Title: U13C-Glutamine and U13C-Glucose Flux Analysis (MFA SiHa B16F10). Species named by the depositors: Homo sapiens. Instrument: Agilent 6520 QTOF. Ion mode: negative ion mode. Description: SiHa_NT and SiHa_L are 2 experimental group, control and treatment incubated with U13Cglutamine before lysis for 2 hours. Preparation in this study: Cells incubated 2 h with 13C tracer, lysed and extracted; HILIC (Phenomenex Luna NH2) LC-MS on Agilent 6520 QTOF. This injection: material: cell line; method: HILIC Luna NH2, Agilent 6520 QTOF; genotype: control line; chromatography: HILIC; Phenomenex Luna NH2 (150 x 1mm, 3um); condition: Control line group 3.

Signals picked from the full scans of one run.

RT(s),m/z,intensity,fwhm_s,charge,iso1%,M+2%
436,366.150,1.5e3,33,-,-,-
436,143.070,1.1e3,40,-,-,-
436,121.032,1.0e3,9,-,-,-
438,784.513,2.1e3,34,-,-,-
439,997.014,2.1e3,218,-,-,-
439,822.570,1.9e3,17,-,-,-
440,392.138,3.2e3,50,1,31,-
440,359.115,1.5e3,12,-,-,-
440,759.506,1.4e3,28,-,-,-
440,360.123,1.1e3,13,-,-,-
442,289.057,2.0e3,26,-,-,-
442,384.130,9.9e2,34,-,-,-
443,262.069,2.3e3,25,-,-,-
443,399.095,1.7e3,35,-,-,-
443,212.078,1.4e3,44,-,-,-
443,785.518,1.1e3,38,-,-,-
444,448.304,2.3e3,27,-,-,-
444,117.057,2.3e3,27,-,-,-
444,352.856,1.2e3,32,-,-,-
444,176.981,1.0e3,16,-,-,-
444,205.156,1.0e3,23,-,-,-
444,247.046,1.0e3,14,-,-,-
445,218.022,2.3e3,24,-,-,-
445,174.102,1.7e3,23,-,-,-
445,354.033,1.5e3,24,-,-,-
446,758.504,2.7e3,33,-,-,-
446,177.038,2.4e3,43,-,-,-
447,156.944,1.4e3,39,-,-,-
447,804.577,1.0e3,13,-,-,-
448,846.595,2.3e3,88,1,63,-
448,242.081,1.4e3,19,-,-,-
449,487.079,2.0e3,22,-,-,-
449,173.099,1.7e3,8,-,-,-
449,121.029,1.7e3,34,-,-,-
449,138.019,1.1e3,10,-,-,-
449,433.071,9.9e2,21,-,-,-
450,78.919,1.6e3,19,-,-,-
451,228.158,2.5e3,23,-,-,-
451,485.081,1.9e3,21,-,-,-
451,256.235,1.7e3,50,-,-,-
451,285.047,1.3e3,7,-,-,-
452,158.082,2.8e3,34,-,-,-
452,182.072,2.6e3,51,-,-,-
452,284.267,1.6e3,130,-,-,-
452,280.025,1.5e3,40,-,-,-
452,80.917,1.3e3,20,-,-,-
453,845.610,3.2e3,82,-,-,-
453,838.544,1.2e3,29,-,-,-
454,228.160,2.2e3,26,-,-,-
454,940.000,1.0e3,91,-,-,-
455,366.150,1.4e3,19,-,-,-
455,359.115,1.2e3,21,-,-,-
456,822.553,1.3e3,22,-,-,-
456,205.159,1.1e3,26,-,-,-
457,148.042,1.2e3,21,-,-,-
458,883.584,3.4e3,46,-,-,-
458,343.036,2.7e3,34,-,-,-
459,838.554,1.2e3,44,-,-,-
461,345.092,1.4e3,15,-,-,-
462,478.162,3.1e3,39,-,-,-
462,884.587,2.0e3,41,1,50,26
462,328.066,1.2e3,20,-,-,-
463,147.064,3.1e3,28,-,-,-
463,837.547,2.5e3,44,-,-,-
463,235.180,1.8e3,43,-,-,-
464,381.109,1.5e3,44,-,-,-
465,177.035,1.9e3,8,-,-,-
465,768.546,1.0e3,48,-,-,-
466,289.059,1.7e3,21,-,-,-
466,129.056,1.2e3,24,-,-,-
466,910.602,1.1e3,43,-,-,-
468,262.068,2.0e3,16,-,-,-
468,442.133,1.0e3,12,-,-,-
469,848.548,3.1e3,29,1,51,-
469,772.513,2.0e3,29,-,-,-
470,867.556,1.4e3,42,-,-,-
470,433.974,1.2e3,42,-,-,-
471,441.134,2.5e3,20,-,-,-
471,250.023,1.0e3,11,-,-,-
472,134.060,2.6e3,36,-,-,-
472,725.526,1.1e3,32,-,-,-
472,253.021,1.0e3,35,-,-,-
473,212.075,9.8e2,16,-,-,-
474,746.501,2.2e3,38,-,-,-
474,214.143,1.2e3,23,-,-,-
474,148.039,1.0e3,8,-,-,-
475,211.076,2.7e3,28,-,-,-
475,798.528,1.6e3,34,1,53,-
475,250.025,1.5e3,26,-,-,-
476,909.600,1.9e3,44,-,-,-
477,598.531,1.0e3,15,-,-,-
478,251.019,1.9e3,22,-,-,-
478,747.504,1.4e3,39,1,57,-
479,419.958,1.8e3,41,-,-,-
479,543.014,1.5e3,36,-,-,-
479,773.521,1.4e3,29,-,-,-
479,538.520,1.4e3,37,-,-,-
479,646.046,1.4e3,25,1,30,-
480,850.559,3.3e3,37,-,-,-
480,624.064,3.3e3,21,-,-,-
480,537.005,2.8e3,30,-,-,-
480,288.975,1.3e3,41,-,-,-
481,771.059,2.0e3,25,1,24,39
481,523.029,1.5e3,26,-,-,-
481,325.033,1.1e3,27,-,-,-
481,164.070,1.1e3,35,-,-,-
481,522.035,1.0e3,31,-,-,-
482,824.545,3.2e3,41,-,-,-
482,874.094,2.4e3,16,1,24,31
482,417.999,1.7e3,32,-,-,-
483,79.957,2.1e3,28,-,-,-
483,434.127,1.4e3,24,-,-,-
484,203.050,3.1e3,37,-,-,-
484,751.075,1.2e3,19,-,-,-
485,289.058,1.6e3,22,-,-,-
485,814.550,1.3e3,23,1,39,-
485,174.956,1.3e3,30,-,-,-
486,825.546,2.1e3,42,-,-,-
486,374.035,1.8e3,26,-,-,-
486,601.514,1.5e3,26,-,-,-
486,558.988,1.3e3,33,-,-,-
486,286.100,1.0e3,14,-,-,-
487,401.945,1.3e3,39,-,-,-
487,330.119,1.2e3,12,-,-,-
487,896.070,1.1e3,24,-,-,-
489,598.537,1.3e3,19,-,-,-
489,241.974,1.0e3,37,-,-,-
490,465.164,1.5e3,20,-,-,-
490,196.028,1.2e3,23,-,-,-
490,272.007,1.1e3,13,-,-,-
490,169.061,1.1e3,30,-,-,-
491,851.563,1.9e3,42,1,51,-
492,174.953,1.3e3,33,-,-,-
492,434.126,1.1e3,15,-,-,-
493,155.946,1.1e3,22,-,-,-
493,275.101,1.1e3,7,-,-,-
495,265.046,3.4e3,21,-,-,-
495,140.032,1.3e3,19,-,-,-
495,134.057,1.2e3,7,-,-,-
495,214.145,1.0e3,23,-,-,-
496,211.075,1.7e3,11,-,-,-
496,286.099,1.4e3,33,-,-,-
496,288.065,1.2e3,11,-,-,-
497,272.098,1.3e3,28,-,-,-
497,255.007,1.2e3,21,-,-,-
498,227.199,1.4e3,16,-,-,-
499,259.090,1.5e3,14,-,-,-
499,281.019,1.4e3,20,-,-,-
499,177.037,1.1e3,15,-,-,-
500,259.094,1.7e3,16,-,-,-
500,143.106,1.3e3,24,-,-,-
500,369.244,1.1e3,7,-,-,-
501,330.116,1.6e3,11,-,-,-
501,598.531,1.6e3,10,-,-,-
501,389.305,9.7e2,43,-,-,-
501,200.052,9.7e2,13,-,-,-
502,248.044,1.1e3,11,-,-,-
506,345.089,2.9e3,15,1,30,-
506,181.964,2.5e3,22,-,-,-
506,289.063,1.3e3,8,-,-,-
506,183.961,1.1e3,23,-,-,-
507,521.107,1.3e3,14,-,-,-
508,465.168,1.3e3,6,-,-,-
512,684.600,1.6e3,66,-,-,-
514,804.603,1.1e3,18,-,-,-
514,290.061,9.9e2,18,-,-,-
515,444.134,1.6e3,27,-,-,-
515,823.567,1.0e3,42,-,-,-
516,347.090,1.5e3,24,-,-,-
516,680.570,1.4e3,76,-,-,-
516,326.030,1.2e3,29,-,-,-
517,232.920,1.0e3,34,-,-,-
518,778.576,1.8e3,88,-,-,-
518,465.166,1.0e3,9,-,-,-
520,347.085,2.3e3,8,-,-,-
520,822.566,1.6e3,45,-,-,-
521,636.210,1.6e3,72,-,-,-
522,288.067,2.0e3,24,-,-,-
522,204.063,1.1e3,17,-,-,-
522,332.086,1.1e3,12,-,-,-
523,520.111,1.2e3,53,-,-,-
524,637.207,1.6e3,96,-,-,-
524,245.094,1.1e3,5,-,-,-
524,204.066,1.1e3,40,-,-,-
524,262.056,9.7e2,10,-,-,-
525,221.104,1.7e3,7,-,-,-
525,521.111,1.5e3,28,-,-,-
526,329.089,1.9e3,29,-,-,-
526,515.151,1.0e3,29,-,-,-
526,703.539,1.0e3,84,-,-,-
527,176.007,2.4e3,40,-,-,-
527,306.068,1.4e3,17,-,-,-
528,826.558,3.3e3,79,-,-,-
530,289.060,1.1e3,11,-,-,-
532,155.044,1.7e3,29,-,-,-
532,797.550,1.0e3,36,-,-,-
532,232.925,1.0e3,22,-,-,-
532,271.150,9.9e2,19,-,-,-
533,702.537,2.1e3,101,-,-,-
533,391.118,1.3e3,31,-,-,-
533,373.121,1.0e3,12,-,-,-
533,217.030,1.0e3,22,-,-,-
535,339.032,2.1e3,48,1,27,-
535,289.064,1.4e3,38,-,-,-
535,682.579,1.3e3,59,1,61,-
536,779.576,1.0e3,47,-,-,-
537,288.065,2.8e3,77,-,-,-
537,519.109,2.4e3,57,-,-,-
537,332.089,1.5e3,72,-,-,-
538,389.121,3.1e3,75,-,-,-
538,635.208,2.8e3,92,-,-,-
538,444.132,1.8e3,47,-,-,-
538,245.092,1.3e3,19,-,-,-
538,262.061,9.8e2,8,-,-,-
539,304.063,2.2e3,49,-,-,-
539,234.078,2.1e3,51,-,-,-
539,120.041,1.7e3,86,-,-,-
539,316.062,1.4e3,45,-,-,-
540,290.059,1.4e3,11,-,-,-
540,571.495,1.2e3,56,-,-,-
541,369.239,2.2e3,85,-,-,-
541,391.121,1.5e3,23,-,-,-
542,290.065,1.4e3,19,-,-,-
542,190.036,1.0e3,9,-,-,-
542,343.098,1.0e3,22,-,-,-
543,368.245,1.6e3,76,-,-,-
543,373.123,1.2e3,10,-,-,-
544,346.089,1.4e3,41,-,-,-
544,539.139,1.0e3,21,-,-,-
545,405.146,1.8e3,8,-,-,-
546,276.048,2.3e3,73,-,-,-
546,304.060,2.3e3,40,-,-,-
546,359.110,1.1e3,19,-,-,-
546,465.166,1.0e3,23,-,-,-
547,248.043,3.1e3,65,-,-,-
547,796.564,1.8e3,11,1,52,-
548,730.540,1.8e3,85,-,-,-
548,846.564,1.4e3,39,-,-,-
548,271.150,1.2e3,15,-,-,-
548,402.134,1.0e3,16,-,-,-
548,275.052,1.0e3,24,-,-,-
549,203.021,1.4e3,27,-,-,-
549,521.119,1.0e3,24,-,-,-
550,221.105,3.3e3,23,-,-,-
550,756.554,1.4e3,71,-,-,-
550,372.139,1.3e3,44,-,-,-
551,827.562,1.7e3,89,-,-,-
552,303.075,1.3e3,9,-,-,-
552,314.903,1.2e3,12,-,-,-
553,257.921,1.9e3,16,-,-,-
553,575.497,1.1e3,13,-,-,-
554,796.575,1.7e3,28,-,-,-
554,333.104,1.2e3,26,-,-,-
554,271.155,1.0e3,9,-,-,-
554,731.542,9.7e2,91,-,-,-
555,347.088,2.6e3,71,-,-,-
555,255.097,2.4e3,18,-,-,-
555,132.012,2.3e3,38,-,-,-
556,255.095,2.5e3,33,-,-,-
556,193.053,1.9e3,12,-,-,-
556,316.061,1.7e3,21,-,-,-
557,793.595,2.5e3,59,-,-,-
558,752.554,1.2e3,150,-,-,-
558,804.593,1.2e3,38,-,-,-
558,300.031,9.8e2,15,-,-,-
559,143.045,1.8e3,37,-,-,-
559,218.085,1.6e3,19,-,-,-
560,539.138,1.3e3,38,-,-,-
561,317.095,1.6e3,27,-,-,-
561,147.065,1.1e3,13,-,-,-
562,215.066,2.5e3,13,-,-,-
562,228.063,1.5e3,53,-,-,-
562,367.024,1.1e3,26,-,-,-
563,132.010,2.0e3,52,-,-,-
563,346.093,1.1e3,15,-,-,-
564,817.614,2.3e3,53,-,-,-
564,390.127,1.5e3,35,-,-,-
564,191.029,1.1e3,33,-,-,-
565,290.069,1.3e3,25,-,-,-
565,311.908,1.2e3,7,-,-,-
565,333.101,1.2e3,8,-,-,-
565,326.031,1.1e3,7,-,-,-
566,782.564,2.0e3,59,-,-,-
566,372.135,1.5e3,30,-,-,-
566,309.084,1.4e3,24,-,-,-
566,289.067,1.1e3,7,-,-,-
566,343.103,1.1e3,6,-,-,-
567,415.171,1.5e3,6,-,-,-
567,316.066,1.5e3,8,-,-,-
567,557.202,1.0e3,16,-,-,-
568,128.036,1.7e3,54,-,-,-
568,391.121,1.4e3,16,-,-,-
569,303.076,1.4e3,24,-,-,-
569,288.982,1.2e3,23,-,-,-
569,220.061,1.1e3,10,-,-,-
569,783.571,1.1e3,26,-,-,-
569,420.146,9.8e2,12,-,-,-
570,263.052,2.7e3,74,-,-,-
570,815.562,1.8e3,51,-,-,-
570,846.569,1.5e3,35,-,-,-
570,402.132,1.1e3,5,-,-,-
570,297.029,1.1e3,45,-,-,-
571,210.931,2.6e3,42,-,-,-
571,958.971,2.4e3,38,1,18,-
571,330.083,2.2e3,62,-,-,-
571,809.567,1.6e3,60,-,-,-
572,259.920,2.8e3,26,-,-,-
572,276.931,2.4e3,29,-,-,-
572,327.028,2.0e3,14,-,-,-
572,260.918,1.8e3,16,-,-,-
572,316.062,1.5e3,19,-,-,-
572,364.125,1.2e3,49,-,-,-
572,356.992,1.1e3,52,-,-,-
573,257.923,3.1e3,34,-,-,-
573,389.125,2.3e3,32,-,-,-
573,311.912,1.5e3,26,-,-,-
573,444.143,1.3e3,6,-,-,-
573,333.106,1.2e3,14,-,-,-
574,329.093,3.1e3,58,-,-,-
574,331.102,3.1e3,59,-,-,-
574,513.154,2.1e3,27,-,-,-
574,464.299,1.7e3,36,-,-,-
574,431.174,1.5e3,33,-,-,-
574,728.553,1.5e3,124,-,-,-
575,814.558,3.4e3,64,-,-,-
575,808.565,3.1e3,64,-,-,-
575,982.996,2.6e3,108,-,-,-
575,781.569,2.1e3,67,-,-,-
575,271.155,1.7e3,23,-,-,-
575,810.557,1.5e3,68,-,-,-
575,228.062,1.2e3,9,-,-,-
576,332.915,3.3e3,34,-,-,-
576,198.953,2.8e3,22,-,-,-
576,232.923,2.6e3,30,-,-,-
576,336.897,1.6e3,31,-,-,-
576,380.905,1.5e3,24,-,-,-
576,515.153,1.3e3,27,-,-,-
576,636.213,1.0e3,34,-,-,-
577,329.921,1.8e3,28,-,-,-
577,286.920,1.1e3,15,-,-,-
577,346.095,1.1e3,8,-,-,-
577,88.039,1.0e3,30,-,-,-
578,365.031,1.1e3,27,-,-,-
578,847.581,1.1e3,22,1,77,41
578,519.103,1.0e3,10,-,-,-
579,317.096,1.6e3,14,-,-,-
579,401.001,1.2e3,37,-,-,-
579,217.115,1.1e3,45,-,-,-
579,486.238,1.1e3,36,-,-,-
580,328.150,2.7e3,35,-,-,-
580,388.130,2.7e3,55,-,-,-
580,796.572,1.6e3,10,-,-,-
580,390.128,1.5e3,19,-,-,-
580,313.096,9.8e2,21,-,-,-
581,306.074,2.0e3,54,-,-,-
581,279.045,2.0e3,6,-,-,-
581,303.079,1.3e3,13,-,-,-
581,394.972,1.2e3,12,-,-,-
581,246.060,1.1e3,32,-,-,-
581,822.603,1.0e3,16,-,-,-
581,413.062,1.0e3,12,-,-,-
581,855.977,9.8e2,49,-,-,-
582,392.962,2.7e3,9,1,35,-
582,395.969,1.7e3,10,-,-,-
582,415.173,1.2e3,18,-,-,-
582,315.114,1.2e3,18,-,-,-
582,339.043,1.1e3,6,-,-,-
582,364.120,1.1e3,14,-,-,-
582,374.949,9.9e2,13,-,-,-
583,392.958,2.1e3,18,-,-,-
583,806.582,1.6e3,62,-,-,-
583,195.035,1.4e3,11,-,-,-
583,217.111,1.4e3,10,-,-,-
583,306.072,1.3e3,18,-,-,-
583,391.959,1.2e3,11,-,-,-
583,742.531,1.2e3,8,-,-,-
583,289.060,1.1e3,6,-,-,-
583,391.127,1.1e3,12,-,-,-
583,304.945,1.0e3,11,-,-,-
584,223.044,2.9e3,5,-,-,-
584,192.997,2.7e3,18,-,-,-
584,286.933,1.7e3,6,-,-,-
584,220.066,1.4e3,17,-,-,-
584,235.072,1.2e3,9,-,-,-
585,263.055,1.8e3,13,-,-,-
585,196.009,1.7e3,5,-,-,-
585,271.974,1.5e3,11,-,-,-
585,286.101,1.5e3,10,-,-,-
585,296.045,1.4e3,9,-,-,-
585,144.049,1.3e3,10,-,-,-
585,300.991,1.2e3,15,-,-,-
585,303.997,1.0e3,17,-,-,-
586,148.989,3.3e3,9,-,-,-
586,283.091,2.5e3,10,-,-,-
586,312.092,2.4e3,18,-,-,-
586,828.575,2.4e3,51,-,-,-
586,272.984,2.4e3,20,-,-,-
586,225.084,1.9e3,9,-,-,-
586,282.083,1.4e3,6,-,-,-
586,236.061,1.3e3,16,-,-,-
